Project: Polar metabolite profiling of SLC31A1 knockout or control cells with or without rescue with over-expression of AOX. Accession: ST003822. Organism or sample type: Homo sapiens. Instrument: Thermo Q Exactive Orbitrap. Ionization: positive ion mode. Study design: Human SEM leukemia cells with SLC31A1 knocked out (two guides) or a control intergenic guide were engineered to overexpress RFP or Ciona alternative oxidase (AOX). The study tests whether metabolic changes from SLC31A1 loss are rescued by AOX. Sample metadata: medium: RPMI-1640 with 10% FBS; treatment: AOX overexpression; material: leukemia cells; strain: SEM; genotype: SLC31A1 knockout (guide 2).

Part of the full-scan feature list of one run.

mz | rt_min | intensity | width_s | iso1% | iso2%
85.170 | 1.54 | 8.5e4 | 4 | - | -
646.254 | 1.54 | 6.0e4 | 7 | - | -
716.518 | 1.56 | 3.4e5 | 12 | 57 | -
804.548 | 1.56 | 3.2e5 | 13 | - | -
691.308 | 1.56 | 2.9e5 | 7 | - | -
722.506 | 1.56 | 2.7e5 | 9 | - | -
90.177 | 1.56 | 2.5e5 | 7 | - | -
466.174 | 1.56 | 2.4e5 | 9 | - | -
742.570 | 1.56 | 2.4e5 | 31 | - | -
520.508 | 1.56 | 2.3e5 | 9 | - | -
884.608 | 1.56 | 2.2e5 | 15 | - | -
684.197 | 1.56 | 2.0e5 | 10 | - | -
820.578 | 1.56 | 2.0e5 | 15 | 49 | -
85.394 | 1.56 | 1.9e5 | 13 | - | -
279.159 | 1.56 | 1.8e5 | 15 | - | -
738.538 | 1.56 | 1.7e5 | 13 | 43 | -
685.196 | 1.56 | 1.6e5 | 9 | - | -
446.992 | 1.56 | 1.5e5 | 9 | - | -
878.565 | 1.56 | 1.3e5 | 9 | 67 | -
728.517 | 1.56 | 1.3e5 | 15 | - | -
778.531 | 1.56 | 1.2e5 | 7 | - | -
658.289 | 1.56 | 1.2e5 | 6 | - | -
686.196 | 1.56 | 1.2e5 | 10 | - | -
864.566 | 1.56 | 1.2e5 | 12 | - | -
610.179 | 1.56 | 1.1e5 | 12 | - | -
80.502 | 1.56 | 1.1e5 | 7 | - | -
83.617 | 1.56 | 9.9e4 | 38 | - | -
85.505 | 1.56 | 9.9e4 | 7 | - | -
690.502 | 1.56 | 9.9e4 | 10 | - | -
562.348 | 1.56 | 9.3e4 | 10 | - | -
775.539 | 1.56 | 9.1e4 | 9 | - | -
92.620 | 1.56 | 8.9e4 | 6 | - | -
780.582 | 1.58 | 3.5e5 | 53 | - | -
470.067 | 1.58 | 1.5e5 | 28 | - | -
313.143 | 1.58 | 1.4e5 | 34 | - | -
303.231 | 1.58 | 1.3e5 | 9 | - | -
764.550 | 1.58 | 1.1e5 | 15 | - | -
245.194 | 1.58 | 8.9e4 | 9 | - | -
93.068 | 1.58 | 7.5e4 | 7 | - | -
87.733 | 1.58 | 6.4e4 | 9 | - | -
275.113 | 1.61 | 3.5e5 | 10 | - | -
354.336 | 1.61 | 2.4e5 | 12 | - | -
89.953 | 1.61 | 2.4e5 | 10 | - | -
824.610 | 1.61 | 2.3e5 | 30 | 60 | -
433.330 | 1.61 | 2.2e5 | 32 | - | -
417.335 | 1.61 | 2.2e5 | 12 | - | -
421.317 | 1.61 | 2.0e5 | 10 | - | -
758.214 | 1.61 | 1.6e5 | 12 | - | -
89.618 | 1.61 | 1.5e5 | 12 | - | -
444.379 | 1.61 | 1.5e5 | 21 | - | -
714.537 | 1.61 | 1.4e5 | 10 | - | -
401.206 | 1.61 | 1.4e5 | 16 | - | -
88.288 | 1.61 | 1.4e5 | 10 | - | -
85.398 | 1.61 | 1.3e5 | 18 | - | -
322.294 | 1.61 | 1.3e5 | 36 | - | -
502.041 | 1.61 | 1.3e5 | 13 | - | -
886.621 | 1.61 | 1.2e5 | 12 | - | -
82.951 | 1.61 | 1.1e5 | 6 | - | -
305.268 | 1.61 | 9.7e4 | 16 | - | -
313.321 | 1.61 | 9.5e4 | 10 | - | -
370.330 | 1.61 | 8.7e4 | 15 | - | -
85.841 | 1.61 | 8.2e4 | 6 | - | -
191.143 | 1.61 | 7.8e4 | 9 | - | -
89.729 | 1.61 | 7.6e4 | 7 | - | -
822.594 | 1.63 | 3.1e5 | 10 | 58 | -
678.498 | 1.63 | 2.8e5 | 19 | 59 | -
87.175 | 1.63 | 2.8e5 | 7 | - | -
664.454 | 1.63 | 2.7e5 | 21 | 28 | -
327.007 | 1.63 | 2.7e5 | 10 | - | -
84.396 | 1.63 | 2.7e5 | 13 | - | -
78.174 | 1.63 | 2.4e5 | 6 | - | -
760.504 | 1.63 | 2.2e5 | 31 | - | -
381.333 | 1.63 | 2.0e5 | 12 | - | -
87.063 | 1.63 | 2.0e5 | 13 | - | -
81.392 | 1.63 | 1.8e5 | 22 | - | -
78.503 | 1.63 | 1.8e5 | 18 | - | -
329.004 | 1.63 | 1.7e5 | 46 | - | -
740.553 | 1.63 | 1.7e5 | 12 | - | -
412.388 | 1.63 | 1.6e5 | 18 | - | -
392.253 | 1.63 | 1.5e5 | 15 | - | -
692.516 | 1.63 | 1.5e5 | 10 | - | -
399.324 | 1.63 | 1.5e5 | 12 | - | -
805.551 | 1.63 | 1.5e5 | 16 | - | -
89.840 | 1.63 | 1.5e5 | 18 | - | -
457.303 | 1.63 | 1.4e5 | 21 | - | -
209.117 | 1.63 | 1.4e5 | 27 | - | -
84.283 | 1.63 | 1.3e5 | 19 | - | -
743.573 | 1.63 | 1.3e5 | 19 | - | -
92.956 | 1.63 | 1.3e5 | 13 | - | -
90.290 | 1.63 | 1.3e5 | 34 | - | -
783.598 | 1.63 | 1.2e5 | 24 | - | -
291.253 | 1.63 | 1.2e5 | 31 | - | -
888.639 | 1.63 | 1.1e5 | 9 | - | -
846.591 | 1.63 | 1.0e5 | 9 | - | -
81.170 | 1.63 | 9.1e4 | 15 | - | -
731.571 | 1.63 | 8.6e4 | 9 | - | -
78.615 | 1.63 | 8.6e4 | 12 | - | -
700.521 | 1.63 | 8.5e4 | 9 | - | -
738.503 | 1.63 | 8.5e4 | 9 | - | -
81.617 | 1.63 | 7.4e4 | 13 | - | -
190.145 | 1.63 | 6.7e4 | 12 | - | -
87.397 | 1.66 | 2.6e5 | 4 | - | -
368.263 | 1.66 | 2.3e5 | 12 | - | -
387.192 | 1.66 | 2.2e5 | 9 | - | -
558.316 | 1.66 | 1.6e5 | 12 | - | -
277.200 | 1.66 | 1.6e5 | 16 | - | -
729.587 | 1.66 | 1.4e5 | 15 | - | -
81.618 | 1.66 | 1.3e5 | 35 | - | -
77.038 | 1.66 | 9.9e4 | 35 | - | -
86.950 | 1.66 | 7.8e4 | 15 | - | -
277.237 | 1.66 | 7.4e4 | 7 | - | -
409.279 | 1.66 | 7.4e4 | 9 | - | -
463.364 | 1.66 | 7.0e4 | 13 | - | -
264.159 | 1.68 | 2.3e5 | 15 | - | -
184.069 | 1.68 | 2.1e5 | 30 | - | -
554.285 | 1.68 | 2.0e5 | 9 | - | -
636.419 | 1.68 | 2.0e5 | 13 | - | -
864.637 | 1.68 | 2.0e5 | 34 | 67 | -
556.301 | 1.68 | 2.0e5 | 10 | - | -
84.618 | 1.68 | 1.9e5 | 30 | - | -
125.000 | 1.68 | 1.8e5 | 24 | - | -
293.195 | 1.68 | 1.8e5 | 19 | - | -
84.731 | 1.68 | 1.7e5 | 27 | - | -
398.340 | 1.68 | 1.7e5 | 25 | - | -
508.303 | 1.68 | 1.6e5 | 16 | - | -
87.509 | 1.68 | 1.6e5 | 30 | - | -
308.279 | 1.68 | 1.6e5 | 15 | - | -
384.294 | 1.68 | 1.5e5 | 12 | - | -
255.123 | 1.68 | 1.5e5 | 19 | - | -
88.512 | 1.68 | 1.3e5 | 30 | - | -
279.180 | 1.68 | 1.2e5 | 13 | - | -
79.840 | 1.68 | 1.2e5 | 13 | - | -
662.436 | 1.68 | 1.2e5 | 19 | - | -
354.247 | 1.68 | 1.2e5 | 13 | - | -
648.420 | 1.68 | 1.2e5 | 9 | - | -
532.304 | 1.68 | 1.1e5 | 7 | - | -
88.288 | 1.68 | 1.1e5 | 18 | - | -
155.107 | 1.68 | 1.1e5 | 46 | - | -
92.508 | 1.68 | 9.4e4 | 7 | - | -
137.096 | 1.68 | 7.9e4 | 40 | - | -
368.315 | 1.68 | 7.2e4 | 10 | - | -
848.605 | 1.68 | 7.2e4 | 10 | - | -
90.401 | 1.68 | 7.2e4 | 10 | - | -
88.624 | 1.68 | 6.4e4 | 10 | - | -
550.351 | 1.71 | 3.5e5 | 13 | 35 | -
721.588 | 1.71 | 3.0e5 | 50 | - | -
358.367 | 1.71 | 2.9e5 | 18 | - | -
239.128 | 1.71 | 2.5e5 | 33 | - | -
608.391 | 1.71 | 2.4e5 | 16 | 38 | -
622.403 | 1.71 | 2.4e5 | 13 | - | -
87.734 | 1.71 | 2.2e5 | 13 | - | -
209.154 | 1.71 | 1.9e5 | 47 | - | -
78.285 | 1.71 | 1.7e5 | 24 | - | -
101.060 | 1.71 | 1.6e5 | 19 | - | -
664.525 | 1.71 | 1.5e5 | 27 | - | -
524.335 | 1.71 | 1.4e5 | 12 | - | -
310.222 | 1.71 | 1.4e5 | 19 | - | -
269.211 | 1.71 | 1.1e5 | 21 | - | -
237.112 | 1.71 | 1.0e5 | 24 | - | -
293.175 | 1.71 | 1.0e5 | 12 | - | -
296.206 | 1.71 | 9.6e4 | 18 | - | -
634.404 | 1.71 | 9.4e4 | 15 | - | -
890.655 | 1.71 | 9.3e4 | 34 | - | -
689.552 | 1.73 | 2.9e5 | 12 | - | -
482.323 | 1.73 | 1.6e5 | 10 | - | -
192.138 | 1.73 | 1.3e5 | 37 | - | -
326.253 | 1.73 | 1.2e5 | 33 | - | -
175.148 | 1.73 | 1.0e5 | 58 | - | -
370.278 | 1.73 | 8.3e4 | 7 | - | -
181.122 | 1.73 | 7.0e4 | 15 | - | -
594.375 | 1.76 | 1.4e5 | 15 | - | -
89.953 | 1.76 | 1.2e5 | 16 | - | -
269.138 | 1.76 | 8.8e4 | 27 | - | -
731.601 | 1.78 | 2.7e5 | 37 | - | -
295.211 | 1.78 | 1.9e5 | 31 | - | -
510.391 | 1.78 | 1.9e5 | 9 | - | -
123.080 | 1.78 | 1.4e5 | 54 | - | -
522.319 | 1.78 | 1.3e5 | 16 | - | -
763.523 | 1.78 | 7.2e4 | 16 | - | -
764.595 | 1.81 | 1.8e5 | 53 | - | -
508.375 | 1.81 | 1.7e5 | 13 | - | -
252.188 | 1.81 | 1.3e5 | 22 | - | -
826.625 | 1.81 | 1.2e5 | 47 | - | -
330.336 | 1.81 | 1.1e5 | 18 | - | -
605.549 | 1.81 | 1.1e5 | 30 | - | -
79.841 | 1.81 | 1.0e5 | 25 | - | -
272.222 | 1.81 | 7.8e4 | 27 | - | -
87.734 | 1.83 | 2.2e5 | 6 | - | -
476.004 | 1.83 | 1.5e5 | 25 | - | -
482.359 | 1.83 | 1.3e5 | 13 | - | -
564.356 | 1.83 | 1.1e5 | 13 | - | -
866.654 | 1.83 | 1.0e5 | 53 | - | -
87.839 | 1.83 | 5.7e4 | 16 | - | -
816.639 | 1.85 | 3.4e5 | 57 | - | -
799.632 | 1.85 | 2.1e5 | 55 | - | -
153.091 | 1.85 | 8.2e4 | 55 | - | -
788.684 | 1.85 | 7.5e4 | 13 | - | -
520.332 | 1.88 | 1.5e5 | 22 | - | -
758.593 | 1.88 | 1.2e5 | 30 | - | -
443.039 | 1.88 | 8.0e4 | 15 | - | -
